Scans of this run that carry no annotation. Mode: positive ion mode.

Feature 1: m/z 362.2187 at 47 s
mz,intensity
228.1211,100
157.0846,18
229.1252,12

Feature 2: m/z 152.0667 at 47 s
mz,intensity
152.0644,100
135.0989,86
117.0924,64
150.0616,43
144.0271,39
113.0265,38
146.0373,33
132.0559,32
97.0111,30
86.0593,30
150.0454,30
118.0967,29
132.9037,27
102.0588,21

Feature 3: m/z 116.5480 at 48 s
mz,intensity
105.0388,100
114.0433,58
96.0318,32
114.0250,28
87.0296,27
115.0060,27
115.0467,27

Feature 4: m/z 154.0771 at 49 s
mz,intensity
154.0750,100
105.0377,22
96.0325,16
114.0443,10
134.0635,9
125.0510,7
151.0271,5
144.0288,4
87.0294,3
135.0262,3
116.0480,3
97.0064,3
128.0506,3
134.0258,3

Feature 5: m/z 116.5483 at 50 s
mz,intensity
114.0445,100
105.0421,70
96.0328,31
115.0109,19
77.1051,13
105.1148,5

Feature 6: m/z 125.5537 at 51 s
mz,intensity
106.9914,100
105.0399,80
114.0382,63
114.0026,62
89.9605,62
99.0125,62
84.9619,59
115.0090,45
97.0025,39
112.9979,39
102.9707,36
108.9844,33
102.9882,14

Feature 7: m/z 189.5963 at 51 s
mz,intensity
171.0324,100
171.1199,93
151.0301,84
154.9423,79
147.0665,72
170.9801,72
132.0599,60
173.0507,53
178.9682,53
98.0970,49
131.0048,49
158.1180,48
115.0180,46
112.9897,43

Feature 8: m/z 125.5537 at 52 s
mz,intensity
105.0380,100
117.0445,43
113.9605,40
120.9886,28
89.9641,19
99.0047,19
107.9483,18
106.9617,17
114.0476,16
96.9957,14

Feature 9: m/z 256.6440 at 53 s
mz,intensity
190.0945,100
188.1271,99
239.1485,77
173.0494,64
209.0646,49
157.0857,48
191.0602,39
199.1039,35
138.0617,34
252.9607,29
133.0167,28
236.9448,28
192.0941,28
235.9513,25

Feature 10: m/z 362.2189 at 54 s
mz,intensity
228.1210,100
157.0836,25
229.1227,12
230.1322,2
158.0869,2
248.1037,1
157.1439,1
220.9169,1
212.9178,1
192.0313,1

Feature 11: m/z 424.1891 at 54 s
mz,intensity
290.0922,100
378.1800,97
308.1033,44
262.0958,40
321.1166,23
280.1075,18
244.0855,15
424.1850,12
303.1152,12
237.0635,10
214.0759,10
379.1928,9
291.1073,8
273.1024,7

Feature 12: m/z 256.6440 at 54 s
mz,intensity
190.0971,100
188.1313,87
209.0717,84
191.0608,81
173.0484,47
239.1472,30
254.9612,26
141.0727,20
236.9494,20
109.1015,20
236.9773,20
197.0102,18
133.0813,16
234.9411,16

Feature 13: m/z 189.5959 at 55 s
mz,intensity
162.0078,100
143.9989,97
134.9434,87
169.0383,73
170.9608,73
138.0628,68
96.0289,48
172.0360,48
124.1157,42
131.0014,42
86.0692,38
147.0659,38
84.9588,37
176.0588,37

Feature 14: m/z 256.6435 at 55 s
mz,intensity
190.0936,100
147.0671,94
188.1305,50
239.1491,46
189.0416,43
236.9466,41
138.0622,36
209.0687,35
157.0852,26
191.0921,24
237.2348,21
199.0995,20
206.1321,19
191.0620,18

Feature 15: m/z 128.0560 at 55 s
mz,intensity
105.0378,100
114.0442,90
117.0512,23
123.0476,23
115.0443,14
115.0068,12
125.0819,10
87.0289,9
115.9448,8
96.9968,6

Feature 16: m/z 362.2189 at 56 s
mz,intensity
228.1217,100
157.0836,20
229.1239,12
158.0886,3
230.1219,1
228.1940,1
259.0339,1
210.1217,1
265.0036,1
297.8514,1
228.2276,1
248.1062,1

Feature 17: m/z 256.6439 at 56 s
mz,intensity
190.0959,100
239.1480,48
188.1294,48
236.9473,44
191.0613,40
206.1377,24
237.9456,22
169.0346,21
209.0682,20
132.0646,19
138.0665,18
147.0700,18
170.1179,18
133.0852,17

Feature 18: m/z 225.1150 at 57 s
mz,intensity
225.1118,100
188.1268,31
142.0187,19
156.9412,9
197.0750,8
179.0667,7
160.0350,7
98.0975,6
113.9883,6
214.9421,6
207.0053,6
200.9491,6
189.1302,6
147.0239,5

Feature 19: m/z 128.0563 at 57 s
mz,intensity
105.0398,100
114.0429,98
96.0357,29
115.0023,15
123.0441,14
87.0276,13
123.1273,7
111.0061,4
114.0757,4
117.1230,3

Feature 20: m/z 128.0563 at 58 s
mz,intensity
114.0447,100
105.0369,74
115.0068,42
96.0328,29
116.0112,23
99.0207,21
116.9335,19
87.0336,18
107.0381,14
118.0060,13
121.0208,12
119.9478,8
106.0383,3

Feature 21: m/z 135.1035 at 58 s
mz,intensity
117.0916,100
135.1035,25
118.0950,14
131.9936,9
126.1563,4

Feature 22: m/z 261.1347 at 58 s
mz,intensity
261.1310,100
237.0662,20
219.0537,17
209.0685,9
191.0605,7
220.0566,4
183.0654,3
207.0577,3
220.0029,3
106.0354,3
217.0942,3
171.0421,3
115.0181,3
194.9773,3

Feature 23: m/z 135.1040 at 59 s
mz,intensity
117.0923,100
135.1063,27
131.9737,20
115.0101,19
133.0329,16
125.9729,11
97.9587,3

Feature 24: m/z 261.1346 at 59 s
mz,intensity
261.1313,100
237.0659,29
219.0549,11
191.0606,6
151.0321,5
238.0685,4
243.1514,4
210.9920,4
209.0656,4
112.9948,3
183.9753,3
256.9326,3
242.9464,3
183.0253,3

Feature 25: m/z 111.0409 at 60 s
mz,intensity
88.0237,100
79.0182,75
100.0339,49
74.9765,40

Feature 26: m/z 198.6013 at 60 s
mz,intensity
192.9841,100
163.1475,77
140.0493,69
76.0766,64
172.0029,62
159.9698,54
174.9758,47
179.0748,47
170.1277,43
179.9673,36
176.9798,14

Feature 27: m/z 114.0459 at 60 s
mz,intensity
114.0448,100
105.0384,43
97.1708,14
105.3409,13

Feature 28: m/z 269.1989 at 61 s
mz,intensity
135.1020,100
117.0917,53
234.9547,47
252.9638,31
250.9545,21
118.0943,17
142.0266,15
234.9192,14
190.1120,13
99.0807,12
251.0451,12
232.8934,11
77.0621,10
117.1322,9

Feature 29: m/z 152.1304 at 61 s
mz,intensity
135.1032,100
144.0278,23
117.0905,23
105.0402,19
123.0455,18
114.0446,15
136.1031,14
125.0058,13
115.0069,10
118.0943,9
125.0583,9
125.9882,9
152.1309,7
125.0268,7

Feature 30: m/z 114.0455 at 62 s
mz,intensity
114.0437,100
105.0396,58
105.0958,7

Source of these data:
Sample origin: Homo sapiens
Mass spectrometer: maXis
Method: C18 reverse phase, ESI positive, maXis
Extract: ethanol-water 1:1
Clinical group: healthy
Material: facial skin swab
Dataset: Shiseido skin samples
Keywords: skin, beauty products
